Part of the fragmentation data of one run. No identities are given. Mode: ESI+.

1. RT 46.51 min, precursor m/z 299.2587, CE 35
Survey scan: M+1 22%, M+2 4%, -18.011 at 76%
mass/charge,relative abundance
107.0325,2
124.9926,2
141.0596,2
155.0987,1
163.1106,2
177.1526,1
179.1909,1
181.1869,1
183.1725,2
185.0656,6
193.1785,2
197.0973,1
199.0075,2
205.0549,2
209.0842,4
225.1165,2
227.2260,1
229.0526,4
235.2686,2
239.0230,3
240.9447,3
243.0806,1
250.2744,1
253.1859,8
254.1634,3
254.9318,1
257.7678,4
263.0746,10
271.1951,2
276.0583,6
278.3456,1
281.1068,100
281.9210,1
283.0629,39
290.0330,2

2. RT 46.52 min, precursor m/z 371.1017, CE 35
mass/charge,relative abundance
129.1059,1
147.0499,1
259.1133,1
311.1951,1
325.1328,2
353.2740,3
355.0629,100

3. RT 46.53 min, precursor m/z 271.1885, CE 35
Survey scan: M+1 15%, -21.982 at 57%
mass/charge,relative abundance
89.0322,5
109.1085,4
113.1251,2
121.1533,6
125.1147,3
133.0378,3
136.0956,1
145.1660,4
151.1136,2
155.1574,1
159.2097,3
165.0484,19
170.8015,2
173.2013,3
175.1851,2
177.1153,7
188.9178,2
197.1415,2
209.2062,12
213.0615,4
215.1940,7
225.1044,13
225.9695,2
229.2820,11
230.0534,9
235.2565,15
241.1138,11
243.1799,3
253.1959,100
255.2039,7
269.1312,10

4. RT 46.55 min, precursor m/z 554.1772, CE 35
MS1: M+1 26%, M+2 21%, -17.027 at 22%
mass/charge,relative abundance
222.9910,2
265.2433,1
298.8147,1
305.1742,3
307.2059,1
323.2289,1
354.9666,1
367.3026,1
371.0175,100
413.3439,1
439.4410,1
455.4090,2
456.3742,1
473.7379,1
484.3094,1
484.9578,1
491.0356,4
491.6737,1
493.4258,1
494.4598,3
495.7797,1
505.2266,2
507.2742,3
508.3196,3
509.2100,3
512.9294,1
516.8188,4
518.7856,13
521.1489,1
533.3095,2
534.5334,6
535.5070,17
536.3681,30
537.3058,6
546.1041,1

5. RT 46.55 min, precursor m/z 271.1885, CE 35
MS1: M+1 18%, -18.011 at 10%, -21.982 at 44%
mass/charge,relative abundance
89.0940,5
97.0841,3
111.0148,4
113.1378,3
116.8497,2
126.9407,2
131.0258,1
156.9925,4
164.9926,19
171.1456,5
175.1485,1
177.1543,3
183.2215,4
187.1657,3
197.1294,6
201.1148,2
207.2545,4
208.9892,5
211.2033,6
214.8067,2
217.2197,4
225.1519,10
227.2798,1
229.0651,8
231.2897,1
239.1508,1
250.7802,12
253.1915,100
254.8987,3
256.7561,2
262.3293,3
269.1388,10

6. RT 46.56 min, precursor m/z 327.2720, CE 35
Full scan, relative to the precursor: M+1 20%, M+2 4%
mass/charge,relative abundance
94.9370,2
97.0407,1
109.0882,2
129.0851,2
131.1262,2
141.1474,1
143.1670,4
145.0986,2
155.1266,3
165.1622,1
169.1537,1
171.1772,2
175.1488,1
186.2205,2
197.1277,2
211.2646,2
213.1730,5
215.1484,2
221.2410,2
227.1993,4
233.1837,3
243.1653,2
249.2623,8
251.0629,5
253.2312,1
257.2293,1
269.1920,2
271.3137,2
281.1583,5
283.0237,2
285.8995,3
291.2871,3
299.2971,1
304.0509,1
309.1902,100
310.2996,1

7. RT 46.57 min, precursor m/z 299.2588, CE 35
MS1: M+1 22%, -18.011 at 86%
mass/charge,relative abundance
153.0662,3
154.9785,2
163.0317,3
179.2043,2
184.0823,1
185.1713,2
197.0851,2
199.0175,1
210.7926,3
215.0216,2
225.2866,1
235.2788,2
239.2078,2
243.0788,2
245.2158,2
251.2375,1
253.1695,8
254.0182,2
255.2631,4
256.9917,9
258.1028,5
259.0622,1
263.0107,9
270.1660,1
271.3260,7
278.1343,1
281.0611,100
281.9553,4
283.1985,31
286.8126,1
290.0124,4

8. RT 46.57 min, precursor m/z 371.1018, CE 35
mass/charge,relative abundance
147.0548,1
259.1360,2
352.3074,2
353.2731,5
355.0976,100

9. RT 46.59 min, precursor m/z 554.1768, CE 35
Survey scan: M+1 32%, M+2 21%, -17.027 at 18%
mass/charge,relative abundance
223.0695,2
238.9790,1
253.2642,1
290.8631,1
314.3123,1
355.1400,1
357.4083,1
366.7861,2
370.9304,100
381.2536,1
409.1652,2
439.0546,2
459.0485,1
463.5181,2
464.9539,1
491.2506,1
492.0907,1
493.3389,2
494.2823,2
495.3112,2
497.2957,1
508.3953,1
509.2498,1
512.1381,1
513.0816,2
517.2266,2
518.7429,18
519.7434,1
524.5262,2
532.4293,1
534.1705,2
535.2297,24
536.2516,19
537.0970,4

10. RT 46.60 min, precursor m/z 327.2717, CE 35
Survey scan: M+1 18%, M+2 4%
mass/charge,relative abundance
94.9881,1
116.9480,1
123.1423,2
129.0278,3
132.8793,1
137.1376,2
143.1238,4
155.1706,2
157.1428,1
169.1903,2
181.1267,1
186.9733,2
197.1178,2
199.2084,3
213.1086,4
215.0029,3
227.0984,6
229.1229,2
231.1442,1
233.1831,2
239.1262,1
242.9922,1
249.0688,6
251.0396,6
253.0589,2
257.1420,1
259.2407,1
267.3076,1
281.1535,5
282.2642,1
299.2424,2
309.2394,100

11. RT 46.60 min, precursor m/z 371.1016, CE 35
mass/charge,relative abundance
259.1395,1
325.2101,2
326.2732,1
352.3844,2
353.1649,6
355.1354,100

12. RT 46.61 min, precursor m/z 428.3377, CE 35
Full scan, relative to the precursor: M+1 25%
mass/charge,relative abundance
165.1886,2
171.1668,2
185.2123,3
270.1743,9
271.1813,80
291.3160,4
296.2375,2
297.8333,5
307.1295,4
315.1734,2
316.0346,5
319.1849,5
325.2646,4
333.2440,3
335.1182,3
337.2759,3
339.3252,3
341.0658,68
346.8937,2
353.2084,4
358.1516,7
359.0244,4
364.6834,13
365.4116,15
377.0804,3
379.1067,10
383.2953,100
386.9659,12
387.9730,6
392.3988,4
393.1322,6
397.2831,14
410.2323,33
411.2502,31
412.2597,8
419.4361,3

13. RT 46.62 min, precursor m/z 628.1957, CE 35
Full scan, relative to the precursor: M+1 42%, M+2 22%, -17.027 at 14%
mass/charge,relative abundance
191.1492,6
207.1416,14
223.1261,22
251.2768,9
266.8539,7
297.1100,10
313.3463,6
355.1622,33
369.3840,10
370.9779,100
375.3311,11
376.3250,11
389.3021,7
392.9528,6
415.1115,6
425.2576,11
444.8780,35
447.2827,12
462.5104,7
473.4169,8
496.5596,6
505.3130,17
523.0742,7
529.5003,13
539.4227,13
551.2033,7
565.2476,14
572.2375,7
575.4315,5
592.6481,60
593.3574,9
596.4596,5
605.9120,8
608.5799,8
610.2618,58
611.4459,29

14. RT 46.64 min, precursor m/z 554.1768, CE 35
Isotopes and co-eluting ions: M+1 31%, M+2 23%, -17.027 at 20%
mass/charge,relative abundance
223.0823,4
295.3395,2
297.1555,1
305.3770,1
321.3179,2
327.3069,1
354.7148,2
370.4495,12
371.0690,100
373.0134,1
405.2057,2
421.2502,2
455.3735,5
472.4374,1
473.3088,1
489.0549,3
491.1367,2
492.5831,2
493.4592,3
494.4664,3
495.3687,4
499.3613,1
507.2406,3
508.1804,4
509.1522,3
510.9271,1
512.2226,2
518.2715,5
518.9844,13
521.7424,1
530.2093,1
534.5343,6
535.3281,22
536.3024,25
537.2365,7
544.2471,1

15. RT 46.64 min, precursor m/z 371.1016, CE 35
mass/charge,relative abundance
227.2211,1
325.1212,2
353.3978,3
355.0728,100

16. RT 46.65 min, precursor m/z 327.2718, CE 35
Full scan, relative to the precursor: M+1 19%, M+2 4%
mass/charge,relative abundance
97.1106,1
129.0576,3
131.1126,2
141.1040,2
143.1146,1
147.1171,1
155.0689,5
169.2067,2
170.9126,2
177.1383,1
195.0629,1
197.0672,1
199.2350,3
211.2425,1
213.1809,5
215.2306,3
229.2917,2
231.0595,2
233.1539,2
240.9468,2
251.1061,4
253.1060,2
257.1262,2
259.0757,2
267.3190,2
269.1884,2
281.2415,7
285.7371,6
291.2083,4
299.3507,3
308.6723,8
309.3372,100

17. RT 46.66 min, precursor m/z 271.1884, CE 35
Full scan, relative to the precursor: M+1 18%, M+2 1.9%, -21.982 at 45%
mass/charge,relative abundance
95.0234,2
97.0896,2
98.9910,1
110.9431,1
113.0661,5
133.1259,2
137.0261,1
147.0423,2
153.1706,2
161.1190,3
165.1209,9
169.0598,3
171.1302,3
179.2007,2
183.1672,2
186.9135,7
193.1214,2
197.1923,1
200.9653,2
211.2041,2
215.2039,5
217.2024,2
225.0686,14
226.2878,4
229.1843,5
230.0952,4
235.1179,12
243.1377,7
253.0813,100
254.0879,4
255.0760,7
269.1154,8

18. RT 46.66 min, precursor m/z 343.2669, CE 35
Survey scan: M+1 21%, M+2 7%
mass/charge,relative abundance
109.1354,9
111.1413,6
123.1337,10
137.1515,7
139.0629,1
151.1225,1
164.1333,1
164.9967,1
169.0302,1
185.0040,1
212.9681,1
249.2409,10
255.2703,2
256.9503,1
259.1852,1
267.3052,1
271.1240,3
274.8196,2
277.8047,2
283.2587,2
286.9984,3
297.2245,10
298.2733,3
301.2157,11
301.9930,4
307.1700,2
309.2241,1
319.9825,3
325.1983,100
326.2902,3

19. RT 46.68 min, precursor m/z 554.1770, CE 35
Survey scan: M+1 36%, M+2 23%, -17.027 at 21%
mass/charge,relative abundance
207.1590,2
222.9366,2
287.2418,1
292.9711,1
323.2770,1
339.0841,1
355.1041,3
371.0189,100
381.3218,1
405.3824,2
423.1827,1
427.3250,1
436.4669,1
439.3000,1
455.2396,4
462.5414,1
471.2327,2
491.3900,3
492.2187,1
493.2744,3
494.5954,2
495.4077,4
499.1347,3
507.2104,3
509.1590,2
510.2555,1
511.9731,2
517.0084,1
518.1985,6
518.8885,17
520.3596,3
523.0407,2
534.8628,17
535.5394,15
536.3024,24
537.1935,4

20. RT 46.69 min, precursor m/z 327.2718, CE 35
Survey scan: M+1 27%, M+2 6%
mass/charge,relative abundance
97.0946,3
111.0030,2
123.0361,1
129.0283,6
140.9661,1
143.0818,2
145.0737,1
151.0936,2
152.9928,1
157.0604,2
169.1662,2
179.1646,1
183.1830,3
185.0308,2
197.0599,3
213.1685,6
214.9621,2
221.1730,1
225.2304,2
227.2693,6
229.1956,1
233.0269,1
239.2346,2
241.2843,2
249.2831,6
250.9984,4
255.2506,2
267.1873,2
269.0930,2
281.1023,5
286.0765,3
286.9179,1
291.3407,5
295.9409,1
298.8123,1
309.2524,100

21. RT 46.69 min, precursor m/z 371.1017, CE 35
mass/charge,relative abundance
227.2151,2
325.0533,1
352.3097,2
353.2063,3
355.1220,100

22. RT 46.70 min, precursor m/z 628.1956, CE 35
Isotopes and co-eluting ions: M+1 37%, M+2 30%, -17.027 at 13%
mass/charge,relative abundance
223.1448,70
267.0311,30
282.0458,10
284.6939,26
296.9196,12
322.7341,21
334.2247,9
337.1562,11
339.1940,30
351.2192,12
355.1501,87
363.4340,18
370.9417,100
375.2751,24
401.4047,24
429.0291,17
441.4166,10
445.2322,16
482.3236,23
513.5587,11
516.3633,20
524.4283,10
527.5411,15
541.2851,14
560.0930,30
564.8268,24
565.5408,23
567.9861,22
570.5039,12
583.1801,14
591.9739,20
592.6400,76
593.2561,10
609.0716,25
610.0167,49
610.8217,29

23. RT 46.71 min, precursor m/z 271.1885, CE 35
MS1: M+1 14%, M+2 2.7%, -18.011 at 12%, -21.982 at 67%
mass/charge,relative abundance
95.0512,1
121.9818,1
123.1391,3
125.1511,6
127.1467,2
130.1426,5
137.1827,1
151.1332,5
153.0764,3
173.1488,3
177.0449,3
197.1982,4
201.2137,6
209.2456,2
213.1296,6
214.2368,1
216.9958,6
225.1848,15
230.0859,7
235.2236,12
241.0601,2
243.2727,2
249.0173,2
253.0643,100
254.0002,4
255.0464,3
258.2782,3
259.1696,5
269.1603,15

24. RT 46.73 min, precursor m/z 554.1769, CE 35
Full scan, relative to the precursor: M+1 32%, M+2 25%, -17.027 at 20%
mass/charge,relative abundance
223.2411,2
296.8560,2
308.2623,1
323.3368,1
343.3398,1
355.0879,1
366.2878,1
371.0214,100
381.2728,1
388.6541,1
395.4170,2
423.1052,3
434.9709,1
444.8098,2
464.7726,2
473.1305,2
489.2933,3
491.3234,2
492.4028,2
493.2737,2
494.4185,2
499.2047,1
506.8996,5
508.5282,3
509.2647,8
510.1396,2
511.7485,2
517.3669,4
518.8314,20
519.5483,1
522.2324,1
523.2779,1
534.5652,8
535.3206,17
536.2936,33
537.2357,3

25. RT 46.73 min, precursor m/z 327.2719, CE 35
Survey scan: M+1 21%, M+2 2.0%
mass/charge,relative abundance
127.0826,1
129.0251,2
141.0592,2
142.9828,3
145.0072,1
147.1953,1
154.9700,1
169.1310,3
171.0308,1
173.1438,1
174.9478,2
191.2361,2
197.2115,2
199.2388,3
208.9950,1
213.1606,7
215.0861,1
225.1476,2
227.1720,5
228.1189,1
229.0953,3
233.2716,1
242.9596,1
249.1635,9
251.0958,4
253.1112,2
258.7362,3
263.2799,1
269.2185,3
281.2630,4
285.1469,4
285.9937,1
291.2238,5
299.1831,3
309.1943,100
318.3202,1

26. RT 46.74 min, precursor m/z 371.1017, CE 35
mass/charge,relative abundance
227.0641,1
240.8362,2
259.0141,1
325.1004,2
335.1942,1
353.3959,3
355.0724,100

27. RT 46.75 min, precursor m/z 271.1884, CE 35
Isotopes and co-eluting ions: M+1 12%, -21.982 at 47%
mass/charge,relative abundance
109.0513,3
125.0186,3
132.9646,1
136.8826,2
141.0600,3
159.0356,1
161.0250,1
164.9369,2
166.1023,2
170.9197,3
173.2003,5
177.0819,1
184.8330,4
186.8014,3
189.1774,3
197.2110,3
198.9597,2
201.0498,3
209.2355,6
209.8729,1
213.1652,8
220.1120,4
227.2446,3
235.9822,2
241.2091,1
243.2346,5
244.0599,2
250.9317,6
253.2253,100
258.8968,5
269.1482,8

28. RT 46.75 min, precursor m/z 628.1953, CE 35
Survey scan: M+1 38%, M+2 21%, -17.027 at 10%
mass/charge,relative abundance
191.2016,5
207.0797,18
219.1476,6
223.0032,28
224.9640,5
243.2399,5
314.3814,5
355.1792,49
362.8738,6
370.4406,18
371.0842,100
382.7449,8
395.1483,7
402.6999,8
409.3565,12
433.5016,5
445.1428,32
453.4099,5
454.4291,7
476.9633,7
492.5122,8
505.2101,6
521.4599,9
525.0992,6
529.2750,6
531.3527,14
547.2324,7
565.2341,22
567.1752,8
568.1658,12
581.9691,12
583.1928,6
592.6754,69
605.0859,5
610.1408,55
611.2180,5

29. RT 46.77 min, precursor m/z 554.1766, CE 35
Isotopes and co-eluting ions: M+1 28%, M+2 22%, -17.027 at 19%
mass/charge,relative abundance
213.1080,1
249.1963,1
355.1252,2
356.8017,1
370.8922,100
381.4205,2
395.3573,1
403.9338,1
407.3425,1
409.4124,2
422.7656,1
424.4061,1
427.5049,1
449.3295,1
451.2933,1
453.1365,2
455.4105,2
463.3753,1
491.2717,2
492.4126,3
494.2768,2
495.3188,2
499.3647,2
500.9699,3
506.8559,3
507.7012,4
508.7867,4
509.7885,2
513.2153,1
517.1692,2
519.0876,12
523.3486,2
534.7812,9
536.0505,30
537.0036,8

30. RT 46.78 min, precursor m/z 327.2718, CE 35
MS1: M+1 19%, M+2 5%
mass/charge,relative abundance
97.0842,2
108.9228,1
118.8381,2
123.1648,2
129.0217,4
137.1083,1
141.1090,3
143.1029,3
155.1386,2
157.1662,3
169.1611,2
183.1844,2
189.1099,1
199.1832,3
211.1723,2
213.2616,9
215.1777,1
216.2061,2
221.0061,2
224.9848,2
227.1091,4
228.0840,2
230.8318,2
233.0331,1
241.1725,2
242.8011,2
249.2335,17
250.9598,6
253.3156,2
267.2802,2
281.1879,3
286.2180,1
291.1125,5
299.2733,1
308.6964,16
309.3033,100

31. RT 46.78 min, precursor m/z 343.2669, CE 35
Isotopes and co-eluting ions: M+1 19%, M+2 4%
mass/charge,relative abundance
111.1140,2
137.0825,7
151.1399,4
153.0643,2
165.1895,3
175.1413,6
199.0849,2
201.1321,2
219.2335,2
237.1848,1
249.2290,11
255.2151,5
269.0965,1
274.7749,3
279.0895,3
285.2494,1
297.1192,5
298.1830,7
299.0128,1
302.6789,1
307.1595,4
325.2937,100
326.3881,2
327.1575,2
334.7322,2

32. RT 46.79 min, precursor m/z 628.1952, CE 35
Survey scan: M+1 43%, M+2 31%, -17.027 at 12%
mass/charge,relative abundance
207.0890,22
223.1647,30
267.0743,6
304.9916,7
329.0017,9
355.1434,25
371.0096,100
373.7872,8
374.6888,11
375.3487,16
381.1318,10
383.2469,9
388.7115,7
391.6810,10
393.1230,8
444.1552,8
444.8281,18
463.3956,8
494.7093,7
498.5786,9
523.4525,11
526.4978,6
529.1650,10
546.1260,7
547.3295,15
554.4616,11
565.1170,14
567.4415,10
575.3827,11
579.1993,7
582.0782,19
582.8430,7
592.6905,24
609.3480,40
610.2518,42
611.2636,14

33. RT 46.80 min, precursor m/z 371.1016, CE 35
mass/charge,relative abundance
129.0454,1
258.9980,2
311.3228,1
335.2086,1
352.8001,6
355.1323,100

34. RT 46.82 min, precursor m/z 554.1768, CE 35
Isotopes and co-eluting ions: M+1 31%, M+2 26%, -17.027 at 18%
mass/charge,relative abundance
223.1091,2
295.2434,1
297.0992,1
314.3701,2
315.1454,2
323.1869,1
325.0471,2
339.4084,1
347.3606,1
355.2947,1
370.9525,100
377.2430,2
441.0627,1
449.1594,2
450.9022,1
455.3625,2
466.2781,1
470.9541,2
489.3464,2
490.3129,2
491.2718,3
493.1818,2
494.0482,1
495.3083,5
506.3721,1
507.3876,2
508.4118,2
509.3539,2
511.5191,1
516.9601,2
518.1785,5
519.0506,12
534.0046,3
535.1880,14
536.2971,28
537.1786,9

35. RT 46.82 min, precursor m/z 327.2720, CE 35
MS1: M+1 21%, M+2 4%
mass/charge,relative abundance
95.0782,1
97.0939,1
109.0079,2
111.0135,2
129.1477,3
131.0200,2
141.1185,2
143.0747,2
145.1233,2
153.1072,1
155.0833,3
167.0195,1
199.1010,3
213.0844,5
214.9026,1
227.2365,6
231.0907,3
233.1644,2
243.2344,1
245.0409,1
249.1665,10
250.9419,5
253.2620,2
255.0533,1
267.1800,2
269.1146,1
281.1939,4
285.6998,2
291.1633,8
299.1591,2
309.2219,100

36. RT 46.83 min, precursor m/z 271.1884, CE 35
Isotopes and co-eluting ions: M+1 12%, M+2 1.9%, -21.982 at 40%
mass/charge,relative abundance
111.1386,2
121.1241,3
127.0368,2
139.0480,4
142.8758,1
147.1081,5
163.1591,1
176.8438,1
183.0699,5
185.0182,3
185.8827,1
195.2022,5
197.2309,4
200.8474,4
203.2263,3
211.1060,11
212.9723,7
215.1094,6
217.7724,1
224.2064,1
225.1973,12
226.1704,2
228.1767,1
235.1533,13
238.0921,2
253.1120,100
254.0064,3
255.1428,2
260.2916,1
269.1009,6

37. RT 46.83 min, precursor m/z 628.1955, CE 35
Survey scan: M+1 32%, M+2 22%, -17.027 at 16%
mass/charge,relative abundance
191.2085,10
207.1925,24
223.1621,48
251.9935,11
267.1113,18
278.0971,16
291.1695,21
297.1770,18
311.1834,13
325.1118,17
349.2367,11
355.1129,68
370.3436,11
371.0620,75
373.3148,13
375.3190,19
395.0859,10
431.0754,11
445.1251,53
485.8008,13
524.4219,15
525.0593,12
528.8134,28
547.3212,25
550.7866,11
563.5019,10
564.4592,23
567.5903,14
578.3689,13
581.5225,21
582.5674,11
583.6919,16
592.3502,52
593.1230,45
609.3271,96
610.0613,100

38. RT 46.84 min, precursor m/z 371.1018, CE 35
mass/charge,relative abundance
259.0858,2
325.2252,2
352.4357,2
353.2158,2
355.0823,100

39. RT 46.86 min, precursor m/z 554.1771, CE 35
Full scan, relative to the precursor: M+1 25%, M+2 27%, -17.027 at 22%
mass/charge,relative abundance
207.0471,2
221.1195,1
223.1042,2
253.2214,2
281.1402,1
297.3058,2
352.9171,2
355.0489,1
371.0389,100
381.1487,1
386.4163,1
395.1204,3
445.0394,1
448.9304,2
455.3173,1
463.3661,1
466.2669,1
475.7905,2
477.2319,1
479.3326,2
489.4309,2
490.5359,3
491.3513,3
492.4370,2
493.3726,2
506.5226,2
507.3986,3
508.5704,8
511.3920,1
516.9333,2
518.1525,4
518.9213,14
523.0855,3
535.0731,18
536.1044,28
537.3544,6

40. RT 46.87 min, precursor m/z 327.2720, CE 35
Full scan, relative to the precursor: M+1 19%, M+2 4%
mass/charge,relative abundance
97.1285,3
111.1306,2
115.1301,1
123.1085,3
127.1089,1
129.1268,4
131.0214,2
137.1833,2
143.0170,3
151.0992,1
154.9782,2
157.0537,1
168.9076,2
174.9158,2
185.0953,1
197.0728,2
199.2069,3
213.1683,7
215.1477,3
221.1634,2
225.1099,1
227.0966,7
229.2186,2
231.1788,1
233.0411,4
239.1469,1
249.2228,9
251.1708,5
258.8264,1
267.3196,1
269.2693,2
281.0285,6
285.7272,3
291.3451,6
309.2809,100

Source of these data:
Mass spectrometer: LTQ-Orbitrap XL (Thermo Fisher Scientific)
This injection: a blank or control run
Dataset: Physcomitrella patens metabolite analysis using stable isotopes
